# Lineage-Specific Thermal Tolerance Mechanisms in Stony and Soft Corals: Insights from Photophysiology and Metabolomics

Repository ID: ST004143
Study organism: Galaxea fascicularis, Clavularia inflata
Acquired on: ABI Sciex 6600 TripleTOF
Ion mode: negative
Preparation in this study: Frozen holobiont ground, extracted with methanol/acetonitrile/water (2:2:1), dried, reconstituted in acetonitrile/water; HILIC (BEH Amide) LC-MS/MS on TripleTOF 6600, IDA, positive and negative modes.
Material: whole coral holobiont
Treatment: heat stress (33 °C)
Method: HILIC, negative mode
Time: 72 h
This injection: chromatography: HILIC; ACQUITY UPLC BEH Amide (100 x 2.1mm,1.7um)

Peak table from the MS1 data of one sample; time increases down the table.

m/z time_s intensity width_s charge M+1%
610.931 356 1.4e4 4 - -
630.927 356 1.3e4 4 - -
839.897 356 1.3e4 4 - -
798.897 356 1.1e4 3 - -
765.914 356 1.1e4 3 - -
932.869 356 1.0e4 3 1 77
998.840 356 9.2e3 4 - -
142.995 356 8.8e3 11 - -
757.895 356 7.5e3 4 - -
683.904 356 7.5e3 5 - -
365.028 356 7.4e3 13 - -
536.941 356 6.3e3 4 - -
1027.861 356 4.6e3 4 - -
245.995 356 4.2e3 5 - -
650.975 356 3.7e3 4 - -
651.933 357 2.5e4 4 1 16
744.904 357 2.4e4 5 - -
712.930 357 2.2e4 5 - -
671.925 357 1.5e4 6 - -
577.944 357 1.2e4 9 - -
880.901 357 1.2e4 9 - -
640.449 357 1.1e4 7 - -
806.912 357 9.9e3 4 - -
1080.842 357 9.9e3 5 - -
900.894 357 9.3e3 3 - -
447.029 357 9.0e3 11 - -
713.433 357 8.4e3 3 - -
524.963 357 7.4e3 8 - -
787.416 357 6.3e3 7 - -
693.433 357 6.3e3 8 - -
870.916 357 5.5e3 7 - -
799.005 357 4.2e3 2 - -
200.053 357 4.0e3 4 - -
492.002 357 3.7e3 3 - -
119.016 357 2.2e3 61 - -
1056.881 357 2.6e4 8 1 34
565.962 357 2.3e4 8 - -
734.442 357 1.1e4 4 - -
701.450 357 9.6e3 7 2 55
746.416 357 7.3e3 4 - -
963.897 357 6.5e3 3 - -
1162.835 357 5.7e3 5 - -
859.892 357 5.4e3 5 - -
660.448 357 4.9e3 7 - -
693.923 357 4.5e3 2 - -
504.969 357 4.5e3 8 - -
847.940 357 4.3e3 6 - -
381.005 357 4.0e3 13 - -
182.012 357 3.6e3 5 - -
753.930 358 2.1e4 9 - -
921.896 358 1.5e4 7 - -
939.936 358 1.2e4 6 - -
847.909 358 1.1e4 6 - -
982.892 358 8.2e3 4 - -
1004.403 358 7.6e3 6 - -
1139.881 358 6.7e3 6 - -
1068.872 358 5.8e3 4 - -
156.027 358 5.7e3 10 - -
918.427 358 5.5e3 4 - -
994.879 358 5.5e3 4 - -
1109.856 358 5.2e3 7 - -
1035.880 358 4.8e3 3 - -
566.463 358 3.4e3 4 - -
990.911 359 2.6e4 9 - -
835.929 359 2.2e4 7 - -
264.014 359 1.7e4 10 - -
673.019 359 1.5e4 7 - -
616.984 359 1.2e4 8 - -
910.421 359 1.1e4 6 2 118
888.909 359 9.9e3 5 - -
429.018 359 9.2e3 9 - -
1014.871 359 8.6e3 9 - -
824.451 359 8.4e3 6 - -
553.989 359 7.3e3 5 - -
628.969 359 6.3e3 5 - -
1076.880 359 5.1e3 2 - -
402.033 359 4.8e3 4 - -
736.639 359 4.7e3 4 - -
971.421 359 4.2e3 5 - -
783.949 359 3.3e3 7 - -
127.001 359 3.0e3 9 - -
546.468 359 2.8e3 4 - -
1003.900 359 1.7e4 6 - -
734.433 359 1.2e4 8 - -
864.949 359 1.2e4 6 - -
1154.913 359 1.2e4 7 - -
888.917 359 9.2e3 6 - -
373.007 359 8.3e3 5 - -
1086.402 359 7.8e3 6 2 99
1021.930 359 7.0e3 3 - -
1191.867 359 7.0e3 5 - -
222.316 359 6.3e3 7 - -
463.009 359 5.4e3 10 - -
1004.389 359 5.3e3 6 - -
1023.894 359 4.9e3 6 - -
327.998 359 3.8e3 11 - -
1130.953 360 2.5e4 6 1 71
628.471 360 2.3e4 6 - -
886.460 360 2.3e4 4 2 89
845.457 360 2.3e4 6 - -
1061.934 360 2.2e4 4 1 27
794.930 360 2.1e4 8 - -
869.917 360 2.1e4 8 - -
1126.905 360 1.8e4 6 1 55
962.903 360 1.7e4 7 - -
140.575 360 1.7e4 8 - -
1044.900 360 1.7e4 6 1 39
1037.984 360 1.5e4 3 - -
1155.917 360 1.5e4 6 1 51
1078.993 360 1.4e4 4 - -
951.425 360 1.4e4 6 - -
1167.904 360 1.3e4 4 2 73
385.796 360 1.1e4 6 - -
1074.420 360 1.0e4 6 2 102
594.981 360 9.9e3 6 - -
958.924 360 9.7e3 6 - -
1179.886 360 9.7e3 6 - -
742.457 360 8.6e3 6 - -
869.418 360 8.4e3 7 - -
1168.399 360 8.3e3 3 2 86
903.500 360 8.0e3 4 - -
537.010 360 7.9e3 6 - -
780.489 360 7.7e3 4 - -
828.424 360 7.0e3 7 2 107
1173.466 360 6.7e3 2 - -
631.013 360 4.6e3 4 - -
898.440 361 2.6e4 6 - -
955.980 361 2.5e4 3 2 59
1138.883 361 2.4e4 6 - -
1102.942 361 2.3e4 2 - -
980.440 361 2.2e4 5 - -
927.463 361 2.1e4 4 - -
1085.907 361 2.0e4 5 1 39
816.433 361 2.0e4 5 - -
876.932 361 1.9e4 6 - -
968.457 361 1.8e4 3 2 70
739.496 361 1.8e4 4 - -
874.478 361 1.8e4 4 - -
939.440 361 1.8e4 6 - -
992.421 361 1.7e4 6 - -
775.436 361 1.7e4 7 - -
1033.421 361 1.5e4 4 - -
821.499 361 1.5e4 2 - -
1026.006 361 1.4e4 4 - -
915.476 361 1.4e4 4 - -
1062.441 361 1.3e4 3 - -
689.468 361 1.2e4 7 - -
917.932 361 1.2e4 6 1 37
1115.424 361 1.2e4 4 2 206
929.920 361 1.2e4 7 - -
1097.876 361 1.1e4 6 2 67
698.491 361 1.1e4 4 - -
1119.989 361 1.1e4 2 - -
1156.427 361 1.0e4 4 2 77
730.468 361 1.0e4 6 - -
970.911 361 9.9e3 6 - -
1103.445 361 9.7e3 4 - -
898.930 361 9.7e3 6 - -
1038.487 361 8.8e3 4 - -
1197.426 361 8.8e3 4 2 185
877.430 361 6.8e3 6 - -
455.007 361 6.2e3 6 - -
1180.395 361 5.8e3 4 - -
676.984 361 5.6e3 5 - -
1178.871 361 5.4e3 7 - -
484.033 361 4.7e3 5 - -
545.007 361 3.2e3 9 - -
1143.945 361 2.4e4 4 - -
833.475 361 2.3e4 3 2 51
857.435 361 2.1e4 6 - -
412.988 361 1.8e4 10 - -
770.965 361 1.8e4 6 - -
1021.436 361 1.4e4 5 - -
783.451 361 1.2e4 5 - -
347.017 361 1.2e4 8 - -
304.056 361 1.1e4 6 - -
862.504 361 1.1e4 3 - -
587.469 361 1.0e4 6 - -
951.411 361 9.8e3 5 - -
1127.403 361 9.7e3 5 2 100
619.011 361 9.4e3 6 - -
607.466 361 9.0e3 7 - -
701.012 361 8.9e3 4 - -
836.432 361 8.5e3 6 - -
1064.895 361 8.4e3 4 - -
771.467 361 8.2e3 4 - -
549.276 361 8.1e3 5 - -
467.535 361 6.9e3 5 - -
811.964 361 6.3e3 4 - -
1150.862 361 6.2e3 6 - -
657.489 361 5.3e3 4 - -
409.999 361 5.1e3 10 - -
573.159 361 4.0e3 4 - -
611.034 361 3.9e3 7 - -
836.932 361 3.0e3 4 - -
681.452 362 2.1e4 7 - -
648.468 362 1.6e4 7 - -
545.965 362 1.3e4 7 - -
635.988 362 1.3e4 6 - -
640.454 362 1.3e4 4 - -
1011.922 362 1.1e4 4 - -
1015.883 362 9.2e3 8 - -
1052.916 362 6.7e3 5 - -
742.945 362 6.3e3 5 - -
795.437 362 5.9e3 8 - -
660.949 362 5.1e3 3 - -
529.038 362 4.7e3 6 - -
922.396 362 4.5e3 7 - -
320.032 362 3.3e3 5 - -
618.948 362 1.5e4 3 - -
847.918 362 8.0e3 4 - -
652.435 362 3.5e3 4 - -
998.847 363 8.1e3 2 - -
245.995 363 3.4e3 4 - -
810.871 364 2.3e4 3 - -
834.837 364 1.1e4 2 - -
517.946 364 1.1e4 3 - -
227.063 364 1.1e4 7 - -
330.984 364 3.5e3 4 - -
182.010 364 3.2e3 3 - -
646.871 364 2.1e4 2 - -
580.899 364 1.9e4 2 - -
498.898 364 1.6e4 4 - -
670.831 364 1.3e4 2 - -
604.862 364 1.1e4 3 - -
752.838 364 8.8e3 2 - -
686.863 364 8.6e3 2 - -
628.822 364 5.8e3 4 - -
552.990 364 4.8e3 4 - -
413.050 364 4.6e3 4 - -
405.020 364 4.2e3 6 - -
776.796 364 4.0e3 3 - -
249.045 364 3.1e3 3 - -
404.966 364 2.7e3 3 - -
416.895 365 2.0e4 4 - -
482.866 365 1.9e4 3 - -
164.977 365 1.6e4 6 - -
588.830 365 1.3e4 3 - -
522.859 365 1.2e4 2 - -
718.753 365 7.0e3 3 - -
882.761 365 5.4e3 2 - -
652.784 365 5.0e3 2 - -
734.783 365 3.9e3 3 - -
323.018 365 3.1e3 4 - -
176.983 365 2.9e3 4 - -
144.974 365 2.4e3 3 - -
1012.681 365 2.4e3 2 - -
898.790 365 2.3e3 3 - -
420.998 365 2.2e3 2 - -
334.894 365 2.3e4 3 - -
612.791 365 1.6e4 3 - -
440.856 365 1.5e4 3 - -
506.827 365 1.4e4 3 - -
824.717 365 1.3e4 2 - -
546.819 365 8.5e3 3 - -
930.681 365 5.4e3 2 - -
1094.682 365 2.7e3 3 - -
946.712 365 2.6e3 3 - -
437.009 365 2.5e3 4 - -
371.039 365 2.5e3 6 - -
758.744 365 2.4e3 2 - -
306.985 365 2.3e3 5 - -
436.921 365 2.2e3 2 - -
241.016 365 2.1e3 6 - -
322.964 365 1.9e3 4 - -
590.799 365 1.7e3 4 - -
1158.630 365 1.5e3 2 - -
444.959 365 1.4e3 3 - -
908.699 365 1.4e3 2 - -
500.964 365 1.4e3 4 - -
122.967 366 8.9e3 6 - -
272.919 366 4.9e3 4 - -
378.880 366 4.7e3 4 - -
355.008 366 3.5e3 5 - -
166.956 366 3.4e3 6 - -
289.037 366 3.3e3 6 - -
484.842 366 2.2e3 4 - -
394.999 366 1.9e3 6 - -
460.970 366 1.6e3 5 - -
256.994 366 1.5e3 5 - -
273.006 367 5.8e3 5 - -
312.998 367 3.2e3 4 - -
312.905 367 3.0e3 4 - -
354.917 367 3.0e3 3 - -
356.900 367 2.5e3 3 - -
378.969 367 2.5e3 5 - -
162.959 367 2.3e3 4 - -
280.954 367 1.6e3 4 - -
207.035 367 5.3e3 6 - -
240.963 367 2.8e3 7 - -
100.985 367 2.6e3 8 - -
264.977 367 1.9e3 6 - -
280.957 367 1.7e3 7 - -
418.961 367 1.6e3 4 - -
222.914 368 1.6e3 11 - -
246.929 368 1.5e3 6 - -
222.968 368 1.5e3 7 - -
167.043 369 1.9e4 9 1 8
198.955 369 1.9e3 7 - -
572.336 369 1.7e3 3 - -
264.924 369 1.7e3 6 - -
127.051 369 1.6e4 12 1 6
719.218 369 1.4e4 3 1 30
230.038 369 1.2e4 13 - -
865.287 369 1.0e4 3 1 34
782.213 369 6.5e3 3 1 23
779.238 369 2.9e3 4 1 32
109.040 369 2.5e3 12 - -
199.021 369 1.7e3 3 - -
590.293 370 2.6e3 4 1 22
117.019 370 2.2e3 3 - -
590.288 371 3.3e3 6 1 17
557.325 371 1.6e3 6 - -
244.165 373 4.0e3 7 1 11
202.070 373 1.8e3 5 - -
310.148 374 8.1e3 4 - -
236.113 374 7.2e3 4 1 9
203.102 374 4.1e3 9 - -
312.128 374 3.5e3 4 - -
313.111 374 1.9e4 8 1 12
258.144 374 4.8e3 4 - -
165.040 374 3.8e3 4 - -
272.085 374 2.2e3 4 - -
586.278 374 2.2e3 4 1 34
857.427 374 2.0e3 3 - -
493.748 374 1.6e3 3 2 52
345.212 374 1.6e3 4 - -
404.100 375 1.7e4 3 - -
299.096 375 5.9e3 5 1 10
446.147 375 3.5e3 9 1 19
713.389 375 2.8e3 4 1 54
988.504 375 2.0e3 4 1 63
600.260 375 1.4e3 3 1 31
383.103 376 1.4e3 6 - -
242.079 377 2.9e3 4 - -
316.114 377 2.5e3 3 - -
171.005 377 1.9e3 4 - -
598.316 377 1.8e3 4 - -
613.365 378 1.8e3 4 - -
449.212 378 1.6e3 4 - -
362.129 379 2.0e3 4 - -
447.187 379 1.8e3 3 - -
401.122 379 1.7e3 9 - -
443.259 379 1.6e3 6 - -
341.107 379 1.3e4 9 1 13
473.158 379 1.3e4 6 1 17
267.010 379 3.5e3 11 - -
528.309 379 2.2e3 6 - -
488.176 380 1.3e4 9 1 23
377.083 380 3.1e3 5 - -
514.293 381 1.8e3 5 - -
146.045 381 2.3e4 5 1 6
128.035 381 7.8e3 6 - -
556.160 381 3.5e3 3 - -
102.056 381 3.4e3 4 - -
168.027 381 3.1e3 5 - -
600.331 381 2.9e3 5 - -
161.045 382 8.2e3 9 1 6
214.047 382 7.5e3 4 - -
542.326 382 3.9e3 4 1 29
383.106 382 1.9e3 16 - -
131.046 383 7.0e3 9 1 4
241.011 383 3.7e3 3 - -
325.123 383 3.4e3 4 - -
261.054 383 1.9e3 5 - -
104.035 383 1.7e3 16 - -
473.268 383 2.8e3 5 1 20
359.117 383 2.3e3 3 - -
278.980 383 1.9e3 4 - -
280.102 384 6.1e3 4 - -
415.228 384 3.4e3 4 - -
487.286 384 1.7e3 5 1 25
505.240 384 2.2e3 5 - -
386.237 384 1.5e3 6 - -
856.480 384 1.4e3 3 - -
287.123 386 4.1e3 3 1 13
331.113 386 3.9e3 3 - -
60.017 386 2.9e3 248 - -
487.174 386 1.9e4 4 1 23
473.158 386 8.1e3 4 1 23
446.147 386 1.8e3 3 - -
607.259 387 4.5e3 4 1 25
377.082 387 4.3e3 4 1 13
423.103 387 2.2e3 5 - -
363.088 387 2.0e3 4 - -
1039.493 388 1.6e3 3 1 56
372.222 389 8.2e3 7 - -
373.221 389 1.9e3 6 - -
711.402 390 3.7e3 6 1 34
132.030 390 2.8e3 8 - -
1039.479 390 2.4e3 4 1 37
529.269 391 2.4e3 3 - -
828.455 391 1.6e3 2 1 39
490.185 392 1.6e3 4 - -
544.304 393 3.4e3 3 1 28
248.187 393 1.4e3 111 - -
558.319 393 3.0e3 4 - -
359.166 397 1.2e4 5 1 13
240.869 398 2.5e3 6 - -
237.869 398 1.5e3 6 - -
